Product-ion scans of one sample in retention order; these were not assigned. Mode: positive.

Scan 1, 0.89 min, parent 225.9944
64.0242 18
104.9589 41
114.9593 17
120.8889 17
120.9556 52
125.9885 18
138.9730 22
148.9429 16
153.9558 17
154.9416 16
156.9744 60
166.9536 30
174.9562 18
174.9839 100
179.0725 17
184.9685 63
185.9664 28
186.9790 16
200.9688 17
201.9434 17
207.9281 19
208.9442 18

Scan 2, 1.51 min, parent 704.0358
111.0436 9
175.0753 9
193.1039 11
360.8565 8
437.3380 8
469.3238 8
472.8101 8
474.3762 8
489.9333 8
519.4280 9
523.4546 8
531.8340 11
542.7271 10
546.1736 11
556.7896 8
562.4423 9
569.4180 8
586.7633 9
602.0305 11
644.0107 100
645.0061 23
695.2461 8

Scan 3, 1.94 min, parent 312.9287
84.9610 17
133.9745 17
140.9971 18
156.8901 32
188.0570 16
189.0178 20
200.9389 18
215.1184 16
216.9153 17
230.9270 22
236.8716 16
237.9223 17
241.9345 16
272.8797 20
276.9045 88
277.9089 19
279.9023 20
280.8792 21
284.8949 17
294.9143 100
296.9167 20
297.8890 16

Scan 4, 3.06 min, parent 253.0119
133.9677 11
146.9122 13
157.9153 10
189.9730 12
191.9399 11
195.9097 10
195.9487 11
196.9406 12
197.8931 10
198.9326 52
200.9298 18
209.8964 12
216.9407 50
218.9306 10
222.9176 13
224.2106 10
234.9480 100
235.9460 11
236.9525 14
239.9290 19
245.8745 11
248.9357 17

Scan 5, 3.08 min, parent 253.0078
99.9901 14
117.9981 13
142.9585 10
152.9514 17
164.9977 12
174.9780 11
192.9547 12
196.8931 11
198.9289 28
200.9237 11
203.9172 11
208.9250 21
212.9169 23
216.9389 56
217.9354 17
221.9244 10
230.9381 11
232.9200 12
234.9517 100
234.9857 10
236.9549 17
238.9107 19

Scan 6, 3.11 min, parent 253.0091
91.0547 12
98.9923 13
99.9897 14
115.9611 14
149.9931 12
151.9765 11
152.9468 22
158.9271 11
170.9587 23
198.9268 33
204.9063 12
206.9743 12
216.9383 21
217.9509 11
221.9332 13
230.9305 11
232.9345 30
233.9315 13
234.9503 100
236.9498 19
242.9152 13
248.9388 14

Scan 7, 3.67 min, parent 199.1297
105.0679 9
106.0626 11
106.9942 21
116.9264 16
116.9759 9
120.9560 19
122.9497 15
138.9596 35
139.9520 13
140.9567 16
147.0809 9
156.9616 62
158.9725 38
160.9348 9
162.9536 9
164.9825 9
168.9666 11
174.9720 100
175.9726 24
176.9813 34
181.0732 8
196.8987 9

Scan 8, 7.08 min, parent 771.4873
152.0600 8
272.2838 7
316.1845 6
379.2073 7
420.3206 8
448.8417 7
449.3557 7
490.8934 6
500.1955 7
522.7957 7
526.7714 9
526.8582 7
543.8536 8
552.7585 7
575.0823 7
591.0961 7
639.2349 7
645.6896 8
695.0685 7
711.3102 7
715.7442 6
771.4877 100

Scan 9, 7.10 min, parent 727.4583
93.0689 5
147.0086 6
221.8919 6
230.9372 5
287.1680 6
392.8578 5
414.3669 5
451.3173 5
462.9715 5
480.7541 6
497.8950 5
508.7908 6
511.7816 6
518.7792 6
521.7689 8
544.4796 7
555.7491 5
560.7892 5
566.7602 8
641.7000 6
644.7200 5
727.4546 100

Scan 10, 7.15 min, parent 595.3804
141.0751 7
183.1066 6
268.9611 5
273.1044 7
283.8960 8
314.9907 6
315.1812 6
319.2210 6
324.8863 6
354.0163 6
369.3500 8
389.8696 8
407.1387 5
418.0208 5
420.8178 5
433.1038 6
446.3516 6
519.0979 6
531.2842 6
534.7941 7
535.1540 7
595.3791 100

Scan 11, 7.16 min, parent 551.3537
140.0805 8
148.1170 5
219.0728 5
278.9072 9
283.9463 5
289.1657 5
293.9144 5
301.1357 9
321.3593 7
331.1873 5
341.3248 6
345.2410 13
356.9623 5
357.8606 6
367.1145 6
381.1219 5
401.9726 7
455.8134 5
467.8178 5
500.4220 5
517.3868 5
551.3551 100

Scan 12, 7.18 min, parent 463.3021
185.1324 8
209.0246 7
215.0922 11
267.9675 9
280.9293 7
282.7950 8
283.9060 8
290.8956 7
293.9006 7
303.2022 11
357.2321 9
358.8577 8
359.8639 9
377.8609 21
381.7934 9
387.2705 7
393.1956 10
403.1786 18
405.9921 7
411.2000 11
415.1722 7
463.3001 100

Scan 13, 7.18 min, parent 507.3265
113.0616 13
132.1652 11
173.1290 11
245.0895 11
261.0904 10
276.1186 12
281.0959 11
281.2093 13
306.9035 12
309.0595 11
312.0654 10
339.1945 11
345.3582 11
354.8657 10
380.8501 10
392.8575 11
399.1913 11
399.8628 13
416.3761 12
421.2190 14
434.8637 11
507.3267 100

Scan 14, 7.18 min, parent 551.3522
127.0529 14
136.9244 13
139.0729 14
144.0874 13
199.0945 19
223.0244 13
273.1437 15
339.2104 17
345.2410 32
350.8588 12
357.2289 32
389.8412 15
412.8545 15
415.0021 14
415.1277 12
424.2133 12
442.8262 13
465.2652 16
520.3481 14
531.7744 12
532.1962 18
551.3532 100

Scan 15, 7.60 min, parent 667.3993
98.9728 7
163.0020 8
215.0721 11
217.0093 7
243.0772 7
270.1069 6
302.1684 6
328.8510 9
336.8590 6
395.1546 7
405.2039 7
432.8022 8
442.8602 8
448.2734 6
456.8075 7
471.2558 7
480.9592 10
500.3023 7
540.0219 7
567.7501 7
591.2267 6
667.4019 100

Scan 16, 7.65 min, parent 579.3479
111.0443 10
156.0323 10
207.0577 8
241.9440 11
256.0049 9
294.1565 9
301.1417 13
308.9060 9
311.2760 10
321.2537 9
353.2537 9
371.1939 8
390.8430 9
401.1879 10
412.8628 10
435.8388 9
450.8190 10
459.3346 9
467.8094 10
493.2354 10
577.4124 14
579.3478 100

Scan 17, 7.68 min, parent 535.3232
141.0492 10
155.0290 14
169.0494 14
183.0637 15
184.0710 11
191.1037 9
205.0431 9
214.0383 10
234.8965 12
238.0452 10
240.9177 9
263.9218 10
267.1589 17
285.1748 26
286.1743 12
303.1807 47
304.1933 19
321.1926 9
337.2130 9
441.8441 9
532.3953 23
535.3230 100

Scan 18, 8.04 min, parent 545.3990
97.1007 10
158.9613 7
164.9315 7
213.1086 6
220.9983 8
242.8850 6
277.2134 6
309.2171 6
315.1991 6
344.8563 7
353.2501 9
354.0763 7
364.2446 8
376.8340 8
393.2757 7
435.7683 7
441.7814 6
445.1137 8
457.1473 10
457.2451 9
527.8168 6
545.4016 100

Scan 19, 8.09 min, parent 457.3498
142.9871 10
158.9588 12
189.0891 11
193.0046 9
229.0770 10
248.1711 9
255.0230 8
256.2762 14
279.0634 15
301.1670 10
313.1693 8
313.2010 15
319.3171 8
323.0794 10
323.2081 9
323.8696 9
325.2198 8
332.8464 8
390.8941 9
399.6644 9
455.3299 11
457.3475 100

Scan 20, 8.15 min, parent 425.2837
95.0877 8
118.0663 9
131.0068 11
178.9794 9
209.0792 9
219.0639 9
219.9386 8
240.9178 17
244.8902 9
297.2158 8
313.1903 8
324.3239 10
337.1251 8
342.8400 9
343.8305 9
345.1884 8
355.1954 13
360.8640 9
361.8481 10
378.1895 8
422.3239 10
425.2863 100

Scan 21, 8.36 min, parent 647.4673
119.0035 14
163.1770 13
235.0030 11
262.0067 14
301.2113 23
317.1749 16
317.2138 12
321.2342 19
327.2231 12
329.1803 13
343.2299 12
344.8819 12
349.2430 13
351.8630 12
368.1246 16
373.2265 15
382.1704 11
429.1905 11
447.0784 15
561.1561 12
621.5655 15
647.4662 100

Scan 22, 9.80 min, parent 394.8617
104.9049 4
133.0912 3
134.0963 100
135.0974 16
157.0918 4
158.9624 7
206.1161 6
239.0553 4
258.8370 4
308.2306 6
311.1670 4
322.2518 23
323.2572 22
324.2610 10
325.2632 4
335.7175 4
336.2689 5
355.2468 5
366.8439 4
393.1832 4
393.2091 5
393.2397 7

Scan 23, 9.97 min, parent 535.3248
111.0456 15
112.0113 16
149.8299 13
158.9648 14
163.0017 30
170.7984 14
184.8912 18
190.8754 16
199.0552 15
229.0857 14
256.2624 14
279.0464 14
282.8216 19
299.8123 16
325.2122 15
344.8119 14
349.0475 14
367.1676 15
396.0753 15
435.8092 13
443.2696 14
535.3187 100

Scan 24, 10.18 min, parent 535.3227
111.1191 19
155.0309 11
158.9620 12
184.8869 17
232.9021 11
243.1548 10
245.1179 12
255.0677 11
255.0994 12
285.7987 12
301.2136 15
302.8324 12
311.2935 11
312.3328 12
325.2236 12
336.1407 13
355.2783 11
368.0716 10
378.0702 12
451.2669 11
532.3438 11
535.3205 100

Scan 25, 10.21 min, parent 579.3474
170.9598 10
186.8786 8
203.0270 8
220.9986 8
232.8960 8
262.8662 10
267.1711 9
305.2032 9
327.2263 10
328.2312 9
373.2345 8
375.2459 8
391.1498 10
443.0789 8
445.1557 8
504.2141 8
532.2152 8
545.8816 9
576.2988 9
577.1390 11
577.3668 8
579.3493 100

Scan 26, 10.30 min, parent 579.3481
91.0226 10
173.0012 10
175.0283 12
184.0172 11
199.0696 11
216.0587 11
227.0806 10
231.1096 10
268.1144 10
268.8212 14
284.8250 11
302.2722 10
309.0321 11
327.2267 19
328.2299 10
331.1407 10
374.2298 14
428.1992 11
476.2580 11
508.2578 11
531.3536 10
579.3486 100

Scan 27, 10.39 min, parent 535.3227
153.0594 11
158.9660 9
162.9990 12
164.9980 12
225.1047 9
232.0656 9
255.0603 8
260.1344 8
291.2895 8
301.1499 10
301.2120 12
343.2184 12
355.2540 9
357.2407 11
397.2559 9
399.2991 10
401.2719 9
408.8819 9
418.1920 8
492.2336 10
533.2982 9
535.3229 100

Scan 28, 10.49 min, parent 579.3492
97.1008 14
148.9895 12
149.0186 10
155.0334 12
162.9996 11
163.1468 11
166.0902 11
220.9987 11
240.8571 10
241.0608 11
242.0557 11
243.0774 15
247.1015 11
284.0874 10
284.9090 12
296.1549 11
310.8766 12
373.0236 10
373.2310 24
377.1510 10
518.4871 10
579.3491 100

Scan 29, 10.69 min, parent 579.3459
90.9749 15
168.9794 12
185.8958 10
195.9678 17
254.0933 13
265.0497 10
276.9912 11
327.2285 27
327.2876 12
344.2288 9
373.2376 9
374.2330 12
375.2451 10
397.2788 9
400.0772 11
407.1823 11
443.1421 10
445.2849 10
454.2820 11
515.0826 10
577.3098 10
579.3532 100

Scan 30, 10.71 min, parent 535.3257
120.0926 19
135.0006 29
158.0653 15
158.9664 16
163.0000 26
175.0063 22
184.8927 15
209.0193 13
217.0708 15
235.0093 14
255.0581 15
275.1090 14
287.1109 14
301.2097 25
303.1472 14
379.0912 14
382.7967 13
402.1324 14
445.2564 13
471.7997 14
487.2007 13
535.3232 100

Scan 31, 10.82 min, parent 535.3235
104.0557 8
134.9999 10
159.9705 8
162.9984 24
177.0169 8
184.9811 7
185.0568 9
213.0092 8
215.8979 9
231.0565 8
241.0421 8
248.0710 9
257.8724 9
332.2339 8
339.1945 9
345.1924 8
354.9805 8
379.8154 9
409.2476 9
449.2125 9
533.3318 8
535.3217 100

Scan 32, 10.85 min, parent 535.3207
90.9884 15
132.9850 14
135.0029 13
162.9995 37
170.0564 16
193.9309 13
198.9973 13
199.0611 14
213.2363 13
221.0133 14
226.0630 18
233.0796 15
251.0103 14
284.8086 27
292.0838 14
299.1556 15
330.2163 13
343.2281 17
351.2427 15
424.0500 13
524.0874 17
535.3222 100

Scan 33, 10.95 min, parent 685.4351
148.0374 11
174.9390 13
177.0118 11
193.0094 9
217.0857 10
232.9479 14
243.9419 12
302.0237 12
313.1804 9
343.1644 12
343.2161 10
345.2462 17
363.9227 13
393.8718 10
413.0493 13
479.2000 11
480.6502 10
491.3831 10
523.1511 9
660.1625 9
683.4378 18
685.4386 100

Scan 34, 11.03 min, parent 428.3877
90.9767 9
158.9664 14
181.0524 8
184.0229 9
187.9922 8
205.0436 8
231.0918 9
246.1902 11
255.0999 9
289.1699 8
293.2033 22
294.9334 11
308.7321 8
313.2159 12
337.1736 8
339.1623 8
357.1963 9
359.1904 8
384.2574 8
414.3719 9
426.2906 8
428.3858 100

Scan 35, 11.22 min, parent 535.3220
111.0395 10
135.0011 12
158.9589 10
160.9729 11
162.0441 12
162.9964 29
199.0005 10
209.0623 9
239.0494 10
244.0857 9
301.2086 17
341.2114 11
343.2230 10
359.0880 11
363.7859 11
365.0002 10
377.0080 10
379.3469 10
399.0132 9
408.1828 9
533.3381 11
535.3201 100

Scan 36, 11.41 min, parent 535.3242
90.9781 9
106.9533 10
158.9691 10
162.9963 12
183.0586 8
190.0199 8
231.0493 8
256.0244 7
299.1904 7
320.9609 8
325.8157 8
331.1771 9
334.9393 8
357.2072 9
359.8082 9
361.8020 7
397.2880 7
403.0862 9
421.2347 7
488.1232 9
489.3405 12
535.3217 100

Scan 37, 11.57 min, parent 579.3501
111.0440 11
118.9756 9
153.0055 12
168.8972 10
175.0047 8
189.9816 9
201.0944 10
204.0199 10
229.0683 9
237.0100 8
271.1177 9
325.2060 14
327.2248 16
330.0601 11
357.9779 9
373.2366 14
376.9774 10
387.2049 9
443.2412 9
509.2087 10
515.0482 10
579.3467 100

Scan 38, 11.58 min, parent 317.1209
80.9637 14
119.0844 13
120.9880 13
133.9272 15
137.9669 19
148.0863 16
149.0385 13
151.0499 13
153.9393 12
155.0983 16
175.0816 11
184.0827 11
209.1005 18
213.0109 15
233.8536 11
251.8752 14
275.1201 11
279.1609 12
289.1300 17
315.1920 17
315.2675 11
317.1209 100

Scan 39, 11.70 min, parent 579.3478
90.9783 11
144.9934 12
178.9956 11
184.0604 13
205.0063 9
213.0101 9
220.9987 10
243.0786 9
255.0559 22
257.0655 11
272.1561 10
309.1265 10
327.2255 11
328.2313 10
343.2242 11
345.2111 10
373.2314 23
395.1390 12
441.1423 10
445.1769 11
528.6259 9
579.3474 100

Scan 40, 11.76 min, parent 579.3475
90.9771 10
119.0884 12
189.0566 13
207.0945 11
226.9414 9
234.9639 9
249.0114 12
255.0584 9
256.0659 9
301.2089 9
316.1709 12
325.2025 13
327.2286 16
334.1140 8
343.2293 10
344.2259 9
345.0489 9
355.2600 10
373.2290 13
376.2329 10
577.4025 10
579.3508 100

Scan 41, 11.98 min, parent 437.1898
117.1115 10
127.9824 16
134.0576 11
135.0005 20
156.9377 12
158.9664 11
162.9999 20
229.0651 10
230.0711 12
232.9993 11
255.0555 16
301.2431 11
303.1221 13
325.2078 12
327.2282 19
371.0066 12
384.1477 10
395.1903 10
397.0697 12
435.1190 11
435.2153 10
437.1900 100

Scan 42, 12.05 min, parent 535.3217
150.9978 10
153.9927 13
156.8303 12
158.9626 28
162.9929 19
177.0669 11
200.8797 11
207.0260 17
217.0353 12
232.9958 11
246.8853 11
256.9120 11
262.0870 11
293.1444 11
295.1219 11
303.1848 10
321.9866 11
357.1424 12
364.7982 11
476.8516 10
532.4070 10
535.3210 100

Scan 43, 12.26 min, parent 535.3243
154.9964 9
177.0171 12
184.9814 11
188.0275 11
201.0070 12
209.0107 11
210.0524 9
213.0102 10
217.0067 9
280.8834 9
327.2311 10
330.8046 10
333.2025 9
350.2679 10
367.2220 9
396.2782 10
399.2042 9
439.1286 12
516.6150 10
532.5232 10
533.3309 10
535.3220 100

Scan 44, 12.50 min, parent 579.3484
107.9652 11
112.0434 12
155.0345 14
225.1321 10
247.0832 10
308.9943 9
315.1964 11
325.2114 9
327.2287 46
328.2283 12
343.2183 13
346.2319 8
360.1746 13
372.0151 9
373.2383 14
374.2414 15
393.2531 9
409.1240 9
443.0830 8
535.4179 11
539.3165 8
579.3509 100

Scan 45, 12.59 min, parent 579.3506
89.0628 15
90.9772 13
162.9033 9
213.0104 11
226.9492 11
231.0979 10
274.1081 10
279.0374 11
299.1941 10
315.1468 9
327.2245 23
329.8979 11
331.2605 10
373.3018 10
395.1830 9
413.1305 8
421.2380 13
442.1711 9
515.2651 8
535.2382 8
576.2188 10
579.3517 100

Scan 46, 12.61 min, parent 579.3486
97.0988 11
139.0051 13
158.9647 13
185.0731 14
201.0462 13
245.1085 12
245.2205 14
255.0531 11
255.0930 11
276.9851 12
326.1096 15
327.2174 21
343.2253 12
373.2354 12
406.2290 12
411.0554 13
431.1660 12
446.3561 14
459.1559 12
515.0573 12
577.4543 14
579.3484 100

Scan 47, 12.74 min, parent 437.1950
90.9752 11
105.0681 13
162.9982 17
167.0112 15
193.0627 12
231.0552 15
239.0463 11
270.3278 14
271.0880 13
299.1263 11
301.1017 11
303.1577 16
315.1675 11
325.2147 17
327.2269 15
335.0482 14
337.1292 12
373.1886 12
373.2323 13
435.2199 14
435.3214 11
437.1919 100

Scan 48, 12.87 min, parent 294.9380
52.9348 10
111.8853 9
114.9572 10
115.9648 100
117.9591 79
119.9622 12
126.9671 10
130.9523 9
131.9825 11
133.9765 15
135.9678 10
158.9642 19
173.0900 9
185.9666 10
189.0043 9
209.0794 10
213.0963 10
223.0335 11
224.1095 9
249.1335 10
267.1320 10
281.1328 13

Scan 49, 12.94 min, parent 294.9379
94.9966 6
115.9637 100
117.9595 63
117.9810 15
119.9551 12
125.9551 12
133.9747 17
135.0005 6
135.9703 8
151.1494 8
158.0727 5
158.9619 15
167.9629 6
185.9774 6
189.0015 8
192.1741 7
211.9405 11
229.9550 12
247.9800 7
250.1542 6
254.2861 6
255.2887 7

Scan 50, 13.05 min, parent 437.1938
98.9596 10
135.0018 10
136.0023 13
162.9997 11
167.0288 11
176.9795 10
201.0374 9
209.1193 10
213.0444 10
222.2648 14
242.2468 10
255.1401 10
287.1474 10
301.2010 10
321.1452 10
325.2077 9
327.2179 19
346.2009 9
373.1931 12
381.3543 9
435.1653 9
437.1906 100

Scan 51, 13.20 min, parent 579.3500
143.1612 13
148.9340 10
169.0862 9
187.0179 9
199.0580 11
199.0954 11
240.8947 9
303.1135 10
315.1966 10
327.2253 9
328.2273 10
341.9766 10
373.2307 14
374.2342 9
443.1557 9
444.1552 9
445.2091 10
509.1989 10
531.1534 11
564.2567 9
577.3329 11
579.3533 100

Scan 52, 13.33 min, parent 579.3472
139.0025 7
179.9993 7
211.0095 7
214.0758 7
215.1388 7
235.0181 8
279.0099 7
327.2260 11
327.2985 8
328.2268 17
341.0308 7
343.2156 10
373.2339 11
374.2317 10
376.0775 7
399.1196 7
409.3435 9
432.2020 7
481.7871 9
489.2336 7
576.3312 7
579.3466 100

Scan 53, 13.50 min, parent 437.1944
123.9795 10
131.0274 13
135.0006 17
151.1177 9
162.9965 26
196.0657 10
221.1910 9
227.7550 11
229.0679 13
233.0719 9
243.9924 12
256.0527 9
267.0671 10
270.8751 10
279.0435 10
292.1688 10
303.1402 9
327.2295 36
371.1773 8
393.3072 11
435.3191 10
437.1917 100

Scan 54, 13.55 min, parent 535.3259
107.9630 12
109.0274 12
118.9734 13
123.0452 16
135.0025 13
161.0537 14
168.9825 12
183.0613 12
184.9787 14
193.0061 15
236.0194 12
239.0536 14
255.0647 13
258.1154 14
270.8559 13
298.9738 13
313.1945 12
323.0300 14
323.1622 13
355.9760 12
368.3237 14
535.3263 100

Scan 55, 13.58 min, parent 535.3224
162.9992 32
179.0172 10
191.0272 10
201.0495 10
202.0429 10
205.0493 10
244.0178 12
257.9304 11
264.0872 10
286.9498 10
291.1136 11
301.2107 18
329.0463 12
332.1911 11
333.1372 10
359.2168 10
362.1844 11
366.8871 11
371.2614 11
451.2846 11
533.2227 11
535.3245 100

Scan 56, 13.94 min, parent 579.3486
46.9023 9
90.9749 13
147.9982 10
156.0842 14
161.0884 8
175.0330 9
201.0852 8
220.9980 9
224.0673 13
282.9919 10
327.2278 21
328.2303 10
343.2073 11
355.0974 12
379.1096 9
436.1783 10
468.2041 10
486.1688 11
534.2883 10
543.6298 9
577.3572 9
579.3472 100

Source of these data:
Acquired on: maXis
Sample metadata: method: C18 reverse phase, positive ESI LC-MS/MS; run type: blank
